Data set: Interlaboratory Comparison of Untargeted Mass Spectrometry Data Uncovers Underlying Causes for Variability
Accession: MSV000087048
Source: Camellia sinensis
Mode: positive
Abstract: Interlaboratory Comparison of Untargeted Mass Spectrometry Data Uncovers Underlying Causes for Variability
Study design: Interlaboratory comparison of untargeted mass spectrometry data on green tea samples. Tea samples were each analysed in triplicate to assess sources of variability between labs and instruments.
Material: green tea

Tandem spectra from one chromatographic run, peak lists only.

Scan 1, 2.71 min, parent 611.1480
# peak_mz,INTENSITY
139.040,99
153.019,70
250.098,26
250.109,61
262.107,42
263.057,35
289.069,27
294.133,51
303.055,100
339.043,25
355.073,17
402.152,19
409.094,19
413.091,24
432.042,20
443.098,19
459.091,18
570.147,24
570.178,21
571.167,22
578.097,20
595.460,17

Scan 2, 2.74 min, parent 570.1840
# peak_mz,INTENSITY
139.041,4
153.019,3
177.055,2
205.049,9
217.049,3
238.106,2
250.108,100
251.112,12
262.076,2
262.108,47
263.113,7
289.071,2
327.082,2
344.990,3
345.003,2
346.989,2
355.082,3
379.005,2
400.139,22
401.142,4
529.027,6
531.021,2

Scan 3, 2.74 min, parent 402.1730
# peak_mz,INTENSITY
123.042,5
205.051,18
217.049,3
229.049,3
234.111,3
248.004,7
250.107,100
251.109,19
262.106,16
264.125,2
274.107,4
311.089,6
314.998,3
317.985,7
333.003,6
335.008,3
339.090,5
342.986,7
361.000,25
362.006,4
384.145,18
385.144,5

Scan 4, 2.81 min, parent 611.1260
# peak_mz,INTENSITY
85.029,2
129.055,3
139.040,41
140.044,4
151.038,1
153.019,100
153.053,2
154.022,9
155.025,1
163.040,9
164.044,1
205.048,2
289.071,53
290.074,9
291.050,2
291.077,1
303.050,61
304.053,11
305.054,1
441.081,12
442.086,4
465.102,2

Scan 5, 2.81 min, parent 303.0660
# peak_mz,INTENSITY
111.008,5
133.029,4
139.040,12
151.039,2
153.019,37
153.055,5
154.022,2
161.024,7
167.036,4
177.055,6
179.034,100
180.036,11
180.959,2
203.034,11
221.984,4
229.048,2
245.046,3
247.059,2
265.973,3
269.045,3
287.055,21
288.059,3

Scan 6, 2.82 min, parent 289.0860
# peak_mz,INTENSITY
111.010,5
123.044,15
139.040,100
140.043,7
147.045,5
151.041,8
152.033,5
163.039,18
165.054,10
179.071,9
205.049,28
206.936,9
207.065,4
226.047,4
247.061,7
254.045,49
255.048,5
270.042,4
271.040,4
271.059,6
272.056,51
273.060,9

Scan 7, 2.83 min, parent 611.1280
# peak_mz,INTENSITY
139.040,47
140.043,4
151.040,1
153.019,100
153.053,1
154.022,8
155.023,1
163.040,9
205.050,2
289.071,22
290.075,4
291.049,3
303.050,8
441.081,12
442.084,2

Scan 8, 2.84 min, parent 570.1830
# peak_mz,INTENSITY
139.041,7
153.019,3
189.054,2
205.048,3
217.049,6
238.107,17
250.107,17
251.112,2
262.108,100
263.110,19
327.086,10
337.071,3
355.081,28
356.084,6
357.088,2
400.139,69
401.144,17
402.145,4
418.151,2
487.032,2
528.059,2
529.063,2

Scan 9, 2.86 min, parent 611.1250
# peak_mz,INTENSITY
139.040,54
140.043,6
153.019,100
154.023,11
163.039,11
217.047,3
238.108,5
262.108,31
263.111,8
289.071,25
290.077,5
291.047,4
303.051,14
304.053,4
327.084,7
355.082,10
400.139,17
401.144,5
433.113,7
441.078,10
442.085,4
570.174,3

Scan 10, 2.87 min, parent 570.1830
# peak_mz,INTENSITY
139.040,2
177.053,1
205.050,10
206.052,1
217.050,3
238.107,6
250.107,100
250.153,3
251.111,16
252.115,2
262.108,69
262.153,2
263.110,10
264.112,2
274.108,1
327.086,4
355.081,9
356.085,2
400.139,33
401.142,8
402.144,1
418.151,3

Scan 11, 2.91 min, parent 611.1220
# peak_mz,INTENSITY
139.040,100
151.038,5
153.018,59
217.049,5
250.111,12
256.231,6
284.956,6
289.072,35
290.074,9
291.058,12
302.982,6
303.052,36
325.989,7
326.994,5
355.065,5
355.093,11
400.143,7
404.001,10
405.011,8
495.014,8
496.003,7
589.488,7

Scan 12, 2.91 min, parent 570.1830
# peak_mz,INTENSITY
139.043,2
153.017,1
177.054,1
205.050,10
206.049,1
217.047,3
238.110,5
250.107,100
251.111,16
252.110,2
262.107,57
263.110,7
274.104,1
327.087,4
355.080,7
400.139,23
401.144,6
418.151,2
419.155,2

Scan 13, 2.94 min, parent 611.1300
# peak_mz,INTENSITY
123.048,13
139.039,56
140.041,10
151.038,9
153.020,100
154.025,8
163.040,11
273.077,15
273.155,10
284.948,20
289.070,60
290.073,23
291.053,24
303.051,52
304.051,8
344.002,9
400.113,7
442.129,7
496.004,12
547.080,8
573.088,7
574.026,11

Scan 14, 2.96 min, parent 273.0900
# peak_mz,INTENSITY
107.047,2
111.008,5
123.045,100
124.047,7
139.040,9
147.046,13
148.047,3
150.953,11
151.040,3
163.039,7
163.076,6
165.940,10
179.936,9
189.054,6
192.957,4
193.908,3
193.931,6
195.937,18
245.040,4
247.060,5
255.061,5
271.058,2

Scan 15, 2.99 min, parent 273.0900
# peak_mz,INTENSITY
123.044,64
139.039,100
147.043,8
149.940,5
150.952,11
151.040,13
163.040,11
165.938,14
175.922,4
176.984,8
179.938,7
189.058,4
189.996,4
192.958,8
193.930,8
195.936,19
197.946,6
203.070,8
231.065,21
233.985,4
255.065,5
259.063,14

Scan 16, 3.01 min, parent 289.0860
# peak_mz,INTENSITY
111.007,3
123.046,8
139.039,100
140.042,9
147.045,4
151.041,6
153.019,8
153.056,2
163.040,16
165.055,4
179.072,6
203.073,3
205.051,8
207.063,3
214.062,2
231.065,30
232.068,7
241.051,2
247.060,3
261.076,2
271.058,3
273.078,5

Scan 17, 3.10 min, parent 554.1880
# peak_mz,INTENSITY
177.055,1
205.050,9
206.051,1
250.108,100
250.153,3
251.111,16
252.114,2
262.108,13
263.111,2
274.107,1
339.087,1
384.145,12
385.148,3
402.155,1

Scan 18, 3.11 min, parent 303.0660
# peak_mz,INTENSITY
123.046,22
139.040,100
149.027,10
151.040,15
153.018,46
163.040,22
181.050,15
193.049,11
195.031,21
208.975,42
229.047,13
231.062,23
246.089,14
247.058,10
259.065,20
265.073,11
265.089,11
265.974,21
273.076,11
275.052,12
285.043,15
287.053,16

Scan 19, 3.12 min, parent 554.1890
# peak_mz,INTENSITY
153.020,1
177.055,1
205.050,9
206.051,1
250.107,100
250.149,1
251.110,15
252.113,1
262.107,15
263.110,2
264.085,2
273.076,3
274.108,1
282.095,3
339.086,2
384.145,12
385.148,3
402.147,1
416.136,1

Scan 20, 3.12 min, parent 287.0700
# peak_mz,INTENSITY
123.044,15
135.043,4
139.039,100
140.046,5
147.046,4
151.037,6
152.044,5
153.018,19
163.039,20
165.057,7
165.085,8
168.915,5
179.072,8
201.025,4
205.049,13
206.932,8
227.107,4
231.061,11
245.047,10
249.051,10
269.048,4
271.061,9

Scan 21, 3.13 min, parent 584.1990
# peak_mz,INTENSITY
139.039,11
153.022,4
167.034,6
205.049,12
205.083,5
217.045,2
238.109,7
250.108,100
251.111,15
252.115,3
262.108,88
263.112,17
264.119,4
265.067,5
327.085,5
355.082,14
356.091,3
377.065,3
400.141,34
401.140,12
418.148,4
541.140,3

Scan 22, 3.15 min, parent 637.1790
# peak_mz,INTENSITY
137.060,51
138.063,4
139.040,64
140.042,7
151.039,10
153.019,9
163.040,3
179.071,100
180.076,12
191.031,7
191.041,3
203.034,3
235.061,7
285.076,8
287.055,4
289.071,37
290.072,7
307.078,5
317.101,34
318.106,7
341.063,5
459.092,12

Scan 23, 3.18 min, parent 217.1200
# peak_mz,INTENSITY
55.054,3
83.051,7
85.065,3
89.060,3
101.060,8
111.045,51
111.081,3
112.047,3
127.075,7
129.055,3
134.957,6
136.932,7
155.071,100
156.075,7
173.082,74
174.065,4
174.077,6
174.089,4
177.093,15
189.091,12
199.098,8
201.091,6

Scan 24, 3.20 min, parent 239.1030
# peak_mz,INTENSITY
112.111,33
112.958,92
114.946,35
114.968,58
114.978,51
119.921,42
126.009,51
128.951,50
137.056,40
139.043,37
141.978,36
155.052,36
155.990,50
158.941,34
160.047,39
160.127,35
160.988,58
162.974,35
165.980,37
197.933,100
214.046,44
224.791,36

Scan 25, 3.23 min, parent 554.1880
# peak_mz,INTENSITY
123.045,8
139.041,4
153.023,3
205.050,10
217.045,9
250.108,58
251.110,9
262.108,100
262.144,3
263.109,12
264.116,2
311.087,5
328.996,4
330.997,2
339.089,13
384.144,27
385.119,2
385.146,7
397.190,5
402.155,2
439.032,2
513.022,2

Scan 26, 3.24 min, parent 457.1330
# peak_mz,INTENSITY
123.045,100
123.076,3
124.048,8
139.040,59
139.073,1
140.043,5
147.045,2
151.040,15
152.043,1
167.035,51
168.037,5
231.064,1
255.065,2
273.076,13
274.080,3
291.086,3

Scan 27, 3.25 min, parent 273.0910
# peak_mz,INTENSITY
107.050,5
111.007,5
123.044,100
124.048,10
135.045,4
139.040,20
147.045,20
148.047,4
149.060,5
150.951,4
151.042,4
153.018,14
163.040,8
163.077,6
165.939,5
179.937,4
189.056,7
193.930,3
195.936,9
231.066,4
255.064,7
271.057,2

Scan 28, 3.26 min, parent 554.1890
# peak_mz,INTENSITY
177.053,1
205.050,9
206.053,1
250.108,100
250.154,4
251.111,16
252.113,2
262.108,13
263.111,2
339.086,1
384.145,12
385.148,3
402.155,1

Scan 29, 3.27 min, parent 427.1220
# peak_mz,INTENSITY
107.050,100
107.079,2
108.053,8
139.040,72
140.043,6
149.060,6
151.040,5
153.019,31
154.022,3
239.071,1
257.081,10
258.085,2
275.092,22
276.095,3
345.004,1

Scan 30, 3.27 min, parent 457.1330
# peak_mz,INTENSITY
107.049,1
123.045,100
124.047,7
139.039,93
140.042,7
147.045,2
151.039,16
152.041,2
153.019,5
163.039,1
167.034,51
168.039,7
181.051,2
189.053,1
231.062,1
255.069,2
273.077,11
274.079,4
289.073,2
291.084,2
292.089,1

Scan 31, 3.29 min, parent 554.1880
# peak_mz,INTENSITY
139.040,1
153.020,2
177.058,2
205.050,8
206.054,2
237.112,1
250.107,100
251.111,17
252.112,2
262.107,15
263.110,2
339.084,1
384.143,12
385.148,4
402.153,1

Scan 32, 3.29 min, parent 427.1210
# peak_mz,INTENSITY
107.049,100
108.052,10
139.039,86
140.043,8
141.041,1
149.059,8
151.038,5
153.018,37
167.034,6
191.065,1
229.052,1
247.061,6
257.080,10
258.082,2
275.091,23
276.098,4
344.992,2
345.009,4
413.084,1

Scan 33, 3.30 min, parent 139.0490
# peak_mz,INTENSITY
60.987,8
65.038,12
67.051,7
67.934,5
80.974,13
82.014,7
83.052,8
86.000,7
93.033,13
96.960,7
97.023,5
97.967,7
98.962,100
98.984,72
100.956,31
102.013,97
110.069,5
111.044,45
115.053,9
121.024,18
121.034,20
126.047,5

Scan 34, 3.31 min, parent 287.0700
# peak_mz,INTENSITY
123.044,9
139.039,100
140.043,7
151.039,9
153.019,16
159.011,5
163.041,40
164.039,4
165.057,2
168.921,4
179.031,3
179.071,3
205.050,12
206.941,6
206.972,2
224.950,3
229.051,3
231.071,4
241.042,3
249.050,2
271.057,4
273.073,2

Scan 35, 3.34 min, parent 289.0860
# peak_mz,INTENSITY
111.008,4
123.043,6
139.039,100
140.045,8
151.042,5
153.019,6
159.047,2
163.040,23
164.043,2
165.056,2
179.036,2
179.072,7
202.996,1
205.051,14
206.057,2
206.936,3
229.049,2
231.064,2
247.062,4
249.049,2
261.079,2
271.062,5

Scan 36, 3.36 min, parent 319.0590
# peak_mz,INTENSITY
63.054,14
139.037,23
149.047,26
150.958,13
151.044,28
153.018,57
162.983,17
162.994,27
163.038,44
167.031,31
173.026,42
177.052,23
191.025,17
206.943,15
208.976,57
215.867,14
217.052,100
247.062,20
256.247,16
284.099,15
301.074,16
303.038,14

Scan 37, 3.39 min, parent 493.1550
# peak_mz,INTENSITY
111.011,11
139.040,72
140.044,5
147.046,19
151.041,17
153.019,11
163.039,11
167.032,5
205.044,8
289.073,9
308.046,5
321.055,4
327.016,9
327.032,10
331.082,100
332.077,13
332.096,8
343.083,6
365.033,5
369.001,5
371.034,4
491.076,7

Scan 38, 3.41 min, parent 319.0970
# peak_mz,INTENSITY
71.901,5
119.047,5
123.044,18
131.045,6
139.031,6
139.044,7
147.047,43
153.019,9
163.038,9
165.040,6
165.057,25
167.034,100
167.067,6
168.039,18
177.051,9
179.034,9
216.959,7
233.015,6
273.081,7
279.054,5
301.051,6
301.074,12

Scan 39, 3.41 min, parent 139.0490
# peak_mz,INTENSITY
60.986,20
65.039,18
67.991,4
68.996,4
80.969,4
83.049,8
93.033,17
96.961,7
97.028,5
97.968,5
98.962,100
98.984,71
100.958,33
102.014,93
110.061,5
110.071,6
111.044,34
115.053,10
116.973,10
121.028,32
121.037,4
121.104,5

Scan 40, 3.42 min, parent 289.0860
# peak_mz,INTENSITY
111.008,3
123.047,7
124.048,2
139.039,100
140.042,9
151.042,5
153.019,5
162.030,4
163.040,27
165.056,2
177.051,3
177.061,3
179.037,3
179.070,9
205.051,19
206.936,6
207.065,4
208.955,2
247.056,2
249.050,6
259.029,2
271.064,3

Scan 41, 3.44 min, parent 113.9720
# peak_mz,INTENSITY
70.994,21
72.935,18
73.082,65
74.098,32
75.029,27
76.028,41
77.039,100
81.997,42
89.036,87
96.086,30
97.062,79
98.991,28

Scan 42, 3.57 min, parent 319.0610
# peak_mz,INTENSITY
56.010,12
123.044,27
139.038,25
147.047,57
151.041,27
152.040,13
153.018,36
165.057,14
167.033,100
169.030,13
189.054,17
251.087,15
266.089,14
272.174,24
273.035,15
273.076,17
275.093,29
280.988,14
292.049,22
301.033,20
301.071,25
301.111,34

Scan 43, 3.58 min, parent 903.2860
# peak_mz,INTENSITY
71.049,3
85.029,8
129.055,13
147.045,71
147.069,6
148.047,7
165.058,1
275.092,1
291.086,16
292.091,3
293.103,4
303.050,22
304.054,4
309.097,100
310.099,14
311.103,2
449.106,38
450.111,12
451.113,1
455.154,14
456.156,3
757.204,1

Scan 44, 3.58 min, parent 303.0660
# peak_mz,INTENSITY
139.039,34
153.018,5
183.956,6
208.980,6
222.971,4
229.051,8
257.044,12
263.995,4
274.042,5
285.039,100
286.044,14
287.062,4

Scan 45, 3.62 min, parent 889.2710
# peak_mz,INTENSITY
85.028,5
115.040,3
129.055,9
147.045,63
147.068,4
148.049,5
165.056,5
225.079,2
261.077,2
279.086,10
280.089,1
291.087,13
293.103,3
303.051,54
304.053,10
305.059,2
309.097,100
310.101,17
311.107,3
441.140,9
455.156,6
587.197,3

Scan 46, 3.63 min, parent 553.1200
# peak_mz,INTENSITY
139.040,29
153.019,11
154.023,2
205.049,4
233.045,43
234.050,5
235.056,2
235.097,2
245.046,2
247.096,3
250.108,4
257.045,11
258.047,3
347.058,2
355.080,5
383.076,100
384.080,21
385.085,6
385.123,2
401.084,3
415.067,12
416.064,4

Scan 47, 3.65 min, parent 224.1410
# peak_mz,INTENSITY
58.065,6
60.081,5
79.055,10
93.070,35
93.977,1
94.074,4
97.970,18
99.971,3
100.934,1
101.950,14
119.050,4
121.066,27
122.069,2
137.966,2
138.971,5
141.936,5
141.959,9
142.958,2
165.054,100
166.059,8
182.965,2
183.967,2

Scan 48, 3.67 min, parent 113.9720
# peak_mz,INTENSITY
58.065,100
72.938,75
74.008,35
83.991,95
90.057,54
96.081,27
110.990,25

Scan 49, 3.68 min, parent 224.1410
# peak_mz,INTENSITY
58.065,3
60.081,3
79.054,7
93.070,32
97.969,18
98.966,4
99.970,2
101.951,9
119.051,5
121.065,30
122.071,2
138.975,2
141.958,7
142.976,2
165.055,100
166.056,10
179.123,2
182.075,2
182.963,4
210.066,4
211.078,7
213.059,3

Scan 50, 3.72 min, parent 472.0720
# peak_mz,INTENSITY
139.040,5
261.998,1
287.052,1
304.010,100
304.057,1
305.013,18
306.007,11
307.010,1
316.010,26
317.012,5
318.006,4
454.039,4

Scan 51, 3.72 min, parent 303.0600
# peak_mz,INTENSITY
137.024,87
139.039,99
147.045,49
166.986,25
207.990,33
229.052,26
257.046,24
261.999,100
271.032,38
274.042,20
276.016,31
285.047,20

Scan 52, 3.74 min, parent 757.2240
# peak_mz,INTENSITY
71.049,3
85.029,13
123.044,3
129.056,19
139.039,4
147.045,100
147.067,7
148.048,9
165.055,5
287.055,3
291.086,20
293.104,4
301.032,3
303.050,56
304.053,15
309.097,95
310.099,16
311.103,3
317.103,3
455.157,10
456.151,3
467.099,3

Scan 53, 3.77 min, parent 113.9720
# peak_mz,INTENSITY
58.065,36
59.073,10
63.018,23
72.937,100
75.011,14
77.040,29
90.974,11

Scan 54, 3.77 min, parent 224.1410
# peak_mz,INTENSITY
77.039,2
79.054,7
80.058,2
91.056,5
93.070,37
94.075,3
97.969,11
99.968,4
101.950,12
119.051,4
121.065,33
122.069,2
125.069,2
137.965,3
138.971,3
139.969,3
141.937,5
141.960,11
165.055,100
166.058,8
167.060,3
182.963,2

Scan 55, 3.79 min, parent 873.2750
# peak_mz,INTENSITY
71.050,2
85.028,6
115.038,2
129.055,7
147.045,77
147.066,5
148.047,7
165.055,6
225.076,3
261.077,4
279.087,9
287.055,58
288.057,10
291.086,13
292.089,2
293.103,4
309.097,100
310.100,18
311.105,3
441.139,9
455.155,5
587.196,2

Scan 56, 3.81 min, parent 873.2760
# peak_mz,INTENSITY
85.028,6
115.040,3
129.055,8
147.045,74
147.068,3
148.047,7
165.055,5
225.076,2
261.075,3
279.087,7
287.054,59
288.058,11
291.087,10
292.091,2
293.100,4
309.097,100
310.100,15
311.102,3
441.140,9
442.142,2
455.156,4
595.145,2

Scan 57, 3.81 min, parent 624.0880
# peak_mz,INTENSITY
139.041,2
153.019,1
167.996,2
181.050,1
269.042,1
287.056,8
288.059,2
292.010,3
304.010,100
305.012,18
306.007,11
307.013,2
316.010,26
317.013,5
318.008,3
436.030,5
454.041,33
455.044,7
456.042,4
472.054,3

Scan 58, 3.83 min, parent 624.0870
# peak_mz,INTENSITY
139.038,5
147.048,1
163.038,2
269.046,1
287.053,6
287.066,2
288.063,3
292.009,3
304.010,100
304.055,2
305.013,18
306.008,12
307.006,1
316.009,23
317.010,3
318.004,5
436.025,5
454.042,38
454.147,2
455.048,9
456.039,5
472.051,2

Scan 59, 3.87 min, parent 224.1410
# peak_mz,INTENSITY
58.065,1
60.080,2
79.055,7
91.056,2
93.070,33
94.075,2
97.969,20
98.960,1
100.929,1
101.949,13
113.962,2
119.051,6
121.065,29
122.069,3
137.959,2
137.968,1
138.971,4
141.936,3
141.958,8
165.056,100
166.059,11
182.960,2

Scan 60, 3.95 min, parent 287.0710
# peak_mz,INTENSITY
123.046,13
139.039,63
147.050,7
151.038,5
153.019,50
162.031,5
163.016,4
163.040,100
164.044,9
165.054,5
179.034,20
179.068,9
187.044,5
192.039,4
205.052,15
245.038,6
249.044,6
259.061,7
259.091,4
269.093,20
270.096,6
271.056,6

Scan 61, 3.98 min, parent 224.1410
# peak_mz,INTENSITY
58.065,4
60.082,2
79.054,8
91.057,2
93.071,33
94.072,3
97.970,22
99.971,2
101.949,19
113.962,2
119.049,6
121.065,28
122.068,3
137.966,4
138.976,2
141.932,2
141.958,7
141.965,3
142.981,3
165.055,100
166.059,10
182.963,4

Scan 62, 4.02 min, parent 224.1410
# peak_mz,INTENSITY
58.067,2
60.081,4
71.085,3
79.053,9
91.053,4
93.071,36
94.074,3
97.968,16
101.949,11
110.062,3
119.047,5
121.064,27
122.067,4
137.966,4
138.971,2
141.958,7
147.994,3
154.051,23
163.001,2
165.055,100
166.058,13
182.963,5

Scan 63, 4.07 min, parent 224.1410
# peak_mz,INTENSITY
58.064,2
60.081,2
79.054,6
93.070,29
94.074,3
97.968,18
99.968,2
101.948,10
113.966,2
119.050,3
121.065,27
122.072,1
137.965,5
138.974,3
141.936,3
141.960,7
142.975,2
165.055,100
166.051,3
166.060,8
182.963,2
184.097,1
